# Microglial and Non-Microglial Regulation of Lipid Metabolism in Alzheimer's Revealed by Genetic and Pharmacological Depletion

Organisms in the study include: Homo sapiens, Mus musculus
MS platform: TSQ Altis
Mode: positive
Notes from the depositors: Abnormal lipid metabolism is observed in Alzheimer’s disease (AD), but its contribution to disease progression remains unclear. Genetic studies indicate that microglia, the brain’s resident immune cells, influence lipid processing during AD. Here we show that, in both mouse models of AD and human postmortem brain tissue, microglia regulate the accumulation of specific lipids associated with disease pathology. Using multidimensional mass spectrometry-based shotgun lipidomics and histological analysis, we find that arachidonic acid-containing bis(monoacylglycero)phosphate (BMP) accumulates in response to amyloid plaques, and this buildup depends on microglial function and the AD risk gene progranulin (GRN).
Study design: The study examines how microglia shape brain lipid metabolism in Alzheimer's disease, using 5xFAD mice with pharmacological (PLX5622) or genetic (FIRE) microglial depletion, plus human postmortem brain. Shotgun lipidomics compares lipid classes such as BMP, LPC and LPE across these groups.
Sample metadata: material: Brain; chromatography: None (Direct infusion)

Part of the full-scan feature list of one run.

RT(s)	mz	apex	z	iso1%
48	568.0	3.4e5	-	-
48	534.6	3.3e5	-	-
49	645.4	5.9e5	1	58
49	576.2	5.0e5	-	-
49	644.7	4.9e5	-	-
49	530.8	3.3e5	-	-
49	858.6	6.4e5	1	79
49	857.8	5.2e5	-	-
49	761.3	5.0e5	-	-
49	762.2	4.1e5	-	-
49	778.1	4.0e5	-	-
49	689.4	4.0e5	-	-
49	857.4	3.8e5	-	-
49	950.5	3.8e5	-	-
49	908.5	3.3e5	-	-
50	710.1	3.7e5	-	-
50	654.5	3.5e5	-	-
50	727.3	6.3e5	1	62
50	735.1	5.5e5	-	-
50	729.6	4.4e5	-	-
50	605.1	3.9e5	-	-
50	985.5	3.7e5	1	69
50	619.0	3.5e5	-	-
50	873.4	3.5e5	-	-
50	898.7	3.3e5	-	-
51	632.4	4.5e5	-	-
51	777.1	3.6e5	-	-
51	733.1	3.5e5	-	-
51	717.9	3.5e5	-	-
51	828.6	1.3e6	-	-
51	564.8	7.4e5	-	-
51	526.7	4.4e5	-	-
51	587.5	3.8e5	-	-
52	696.4	1.9e6	-	-
52	807.0	4.9e5	-	-
52	698.5	4.5e5	-	-
52	699.4	4.3e5	-	-
52	577.8	4.0e5	-	-
52	584.2	4.0e5	-	-
52	688.6	3.9e5	-	-
52	571.7	3.5e5	-	-
52	610.4	3.3e5	-	-
52	513.2	7.9e5	-	-
52	752.2	4.7e5	-	-
52	578.7	4.1e5	-	-
52	597.2	4.1e5	-	-
52	659.6	4.0e5	-	-
52	957.4	3.6e5	-	-
52	611.0	3.6e5	-	-
52	690.9	3.6e5	-	-
52	515.8	3.5e5	-	-
52	907.5	3.4e5	-	-
53	656.6	3.4e5	-	-
53	523.1	2.1e6	-	-
53	522.2	9.4e5	-	-
53	886.5	5.8e5	1	86
53	888.6	5.4e5	-	-
53	890.4	5.4e5	-	-
53	887.9	4.8e5	-	-
53	554.4	4.7e5	-	-
53	748.4	4.5e5	-	-
53	901.6	4.4e5	-	-
53	885.4	4.4e5	-	-
53	527.2	3.9e5	-	-
53	517.7	3.8e5	-	-
54	965.3	6.8e5	1	65
54	964.5	6.7e5	-	-
54	529.0	5.7e5	-	-
54	963.5	4.1e5	-	-
54	892.4	4.1e5	-	-
54	917.6	3.8e5	-	-
54	666.8	4.0e5	-	-
54	649.3	4.0e5	-	-
54	514.7	3.9e5	-	-
54	716.3	3.8e5	-	-
54	608.9	3.6e5	-	-
55	537.3	1.2e6	-	-
55	536.4	6.2e5	-	-
55	641.2	4.4e5	-	-
55	533.5	4.1e5	-	-
55	900.1	3.8e5	-	-
55	557.0	3.5e5	-	-
55	988.6	3.3e5	-	-
55	962.1	3.3e5	-	-
55	595.3	6.9e5	-	-
55	779.0	5.1e5	-	-
55	668.3	4.8e5	-	-
55	821.0	4.0e5	-	-
55	916.8	3.9e5	-	-
55	686.7	3.6e5	-	-
55	878.7	3.4e5	-	-
56	551.5	1.0e6	-	-
56	638.4	4.4e5	-	-
56	557.9	4.0e5	-	-
56	987.9	3.8e5	-	-
56	532.1	3.6e5	-	-
56	683.8	3.5e5	-	-
56	517.3	1.4e6	-	-
56	515.1	5.7e5	-	-
56	617.0	4.9e5	-	-
